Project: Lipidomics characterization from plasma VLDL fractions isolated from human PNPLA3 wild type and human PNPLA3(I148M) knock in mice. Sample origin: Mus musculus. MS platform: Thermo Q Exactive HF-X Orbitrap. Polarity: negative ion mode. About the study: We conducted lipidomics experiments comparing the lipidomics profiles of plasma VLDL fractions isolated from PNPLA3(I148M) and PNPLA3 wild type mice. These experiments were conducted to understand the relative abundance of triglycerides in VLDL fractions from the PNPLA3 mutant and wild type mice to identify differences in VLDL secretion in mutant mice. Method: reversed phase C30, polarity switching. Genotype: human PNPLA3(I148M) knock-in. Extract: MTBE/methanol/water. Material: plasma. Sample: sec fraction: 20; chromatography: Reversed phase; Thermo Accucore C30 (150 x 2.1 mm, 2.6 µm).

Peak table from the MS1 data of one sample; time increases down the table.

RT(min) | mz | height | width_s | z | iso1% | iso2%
25.39 | 260.9163 | 1.7e5 | 8 | - | - | -
25.39 | 429.1724 | 1.6e5 | 7 | - | - | -
25.39 | 328.9042 | 1.4e5 | 6 | - | - | -
25.39 | 339.1791 | 1.2e5 | 4 | - | - | -
25.39 | 441.1356 | 1.2e5 | 7 | - | - | -
25.39 | 273.0846 | 1.1e5 | 10 | - | - | -
25.39 | 487.2281 | 1.1e5 | 4 | - | - | -
25.39 | 255.1098 | 1.1e5 | 13 | - | - | -
25.39 | 336.9421 | 1.0e5 | 7 | - | - | -
25.39 | 261.9142 | 1.0e5 | 8 | - | - | -
25.39 | 400.1952 | 1.0e5 | 4 | - | - | -
25.39 | 262.9122 | 1.0e5 | 5 | - | - | -
25.39 | 441.2221 | 1.0e5 | 5 | - | - | -
25.39 | 471.2325 | 9.6e4 | 5 | - | - | -
25.39 | 428.1900 | 9.4e4 | 5 | - | - | -
25.39 | 244.1064 | 9.2e4 | 12 | - | - | -
25.39 | 416.1903 | 8.8e4 | 4 | - | - | -
25.39 | 343.9952 | 8.5e4 | 7 | - | - | -
25.39 | 453.1713 | 8.3e4 | 4 | - | - | -
25.39 | 321.1318 | 8.2e4 | 6 | - | - | -
25.39 | 301.1525 | 7.8e4 | 4 | - | - | -
25.39 | 384.1644 | 7.1e4 | 6 | - | - | -
25.39 | 469.1666 | 6.6e4 | 5 | - | - | -
25.40 | 439.2063 | 9.4e4 | 5 | - | - | -
25.40 | 257.9190 | 8.5e4 | 7 | - | - | -
25.40 | 411.2119 | 7.8e4 | 4 | - | - | -
25.40 | 455.2021 | 7.3e4 | 4 | - | - | -
25.40 | 316.1267 | 6.5e4 | 8 | - | - | -
25.40 | 356.9243 | 6.1e4 | 19 | - | - | -
25.42 | 272.9595 | 1.9e5 | 6 | - | - | -
25.42 | 249.0021 | 1.9e5 | 11 | - | - | -
25.42 | 288.9366 | 1.9e5 | 7 | - | - | -
25.42 | 285.9089 | 1.7e5 | 13 | - | - | -
25.42 | 301.5273 | 5.4e4 | 15 | - | - | -
25.43 | 222.8781 | 1.8e5 | 13 | - | - | -
25.43 | 259.9361 | 1.8e5 | 8 | - | - | -
25.43 | 229.9372 | 1.6e5 | 8 | - | - | -
25.43 | 366.9059 | 1.4e5 | 5 | - | - | -
25.43 | 237.9305 | 1.4e5 | 16 | - | - | -
25.43 | 220.8773 | 1.3e5 | 11 | - | - | -
25.43 | 239.9028 | 9.3e4 | 14 | - | - | -
25.43 | 303.8870 | 8.5e4 | 10 | - | - | -
25.43 | 275.9063 | 6.9e4 | 5 | - | - | -
25.43 | 205.9880 | 5.0e4 | 7 | - | - | -
25.45 | 241.9465 | 1.9e5 | 9 | - | - | -
25.45 | 229.9205 | 1.3e5 | 9 | - | - | -
25.45 | 219.8783 | 1.3e5 | 11 | - | - | -
25.45 | 224.9330 | 1.3e5 | 7 | - | - | -
25.45 | 209.9265 | 1.3e5 | 12 | - | - | -
25.45 | 245.0891 | 8.7e4 | 10 | - | - | -
25.45 | 246.9602 | 8.0e4 | 5 | - | - | -
25.46 | 248.8296 | 6.6e4 | 18 | - | - | -
25.46 | 400.1082 | 5.6e4 | 5 | - | - | -
25.46 | 237.0757 | 4.8e4 | 6 | - | - | -
25.48 | 301.8890 | 1.2e5 | 12 | - | - | -
25.49 | 223.9016 | 1.0e5 | 9 | - | - | -
25.54 | 221.8787 | 8.2e4 | 13 | - | - | -
25.60 | 242.1764 | 6.0e4 | 30 | - | - | -
25.67 | 229.9373 | 2.0e5 | 4 | - | - | -
25.67 | 299.9193 | 1.7e5 | 5 | - | - | -
25.67 | 248.9449 | 1.6e5 | 20 | - | - | -
25.67 | 248.9973 | 1.5e5 | 17 | - | - | -
25.67 | 249.0067 | 1.4e5 | 38 | - | - | -
25.67 | 365.8843 | 1.2e5 | 6 | - | - | -
25.67 | 273.0341 | 1.1e5 | 4 | - | - | -
25.67 | 275.8795 | 9.0e4 | 4 | - | - | -
25.67 | 301.1634 | 5.6e4 | 9 | - | - | -
25.67 | 218.8776 | 5.4e4 | 4 | - | - | -
25.70 | 233.1255 | 1.3e5 | 24 | - | - | -
25.76 | 203.0599 | 1.2e5 | 27 | - | - | -
25.79 | 372.9017 | 1.9e5 | 25 | - | - | -
25.79 | 440.8894 | 1.1e5 | 33 | - | - | -
25.79 | 434.8721 | 9.6e4 | 24 | - | - | -
25.79 | 570.8473 | 6.4e4 | 23 | - | - | -
25.79 | 638.8351 | 5.7e4 | 16 | - | - | -
25.82 | 305.9176 | 5.1e4 | 16 | - | - | -
25.82 | 226.9177 | 4.8e4 | 28 | - | - | -
25.87 | 502.8600 | 8.6e4 | 23 | - | - | -
25.88 | 249.0412 | 1.2e5 | 6 | - | - | -
25.88 | 508.8766 | 7.5e4 | 14 | - | - | -
25.88 | 217.8653 | 6.6e4 | 6 | - | - | -
25.93 | 249.0021 | 8.5e4 | 13 | - | - | -
25.99 | 257.9189 | 5.2e4 | 18 | - | - | -
26.00 | 272.8990 | 6.2e4 | 102 | - | - | -
26.02 | 245.9890 | 4.8e4 | 15 | - | - | -
26.03 | 224.9317 | 8.3e4 | 25 | - | - | -
26.05 | 319.8898 | 9.3e4 | 16 | - | - | -
26.06 | 446.9065 | 5.2e4 | 56 | - | - | -
26.14 | 249.0022 | 8.7e4 | 20 | - | - | -
26.16 | 352.8542 | 1.6e5 | 6 | - | - | -
26.16 | 229.9373 | 5.2e4 | 11 | - | - | -
26.17 | 249.0488 | 2.1e5 | 6 | - | - | -
26.20 | 249.0419 | 1.6e5 | 10 | - | - | -
26.29 | 202.9179 | 1.6e5 | 53 | - | - | -
26.37 | 200.9191 | 1.7e5 | 60 | - | - | -
26.39 | 258.8782 | 5.2e4 | 19 | - | - | -
26.40 | 248.8976 | 1.8e5 | 13 | - | - | -
26.43 | 249.0059 | 1.0e5 | 4 | - | - | -
26.43 | 248.9449 | 7.8e4 | 4 | - | - | -
26.45 | 266.9103 | 4.9e4 | 33 | - | - | -
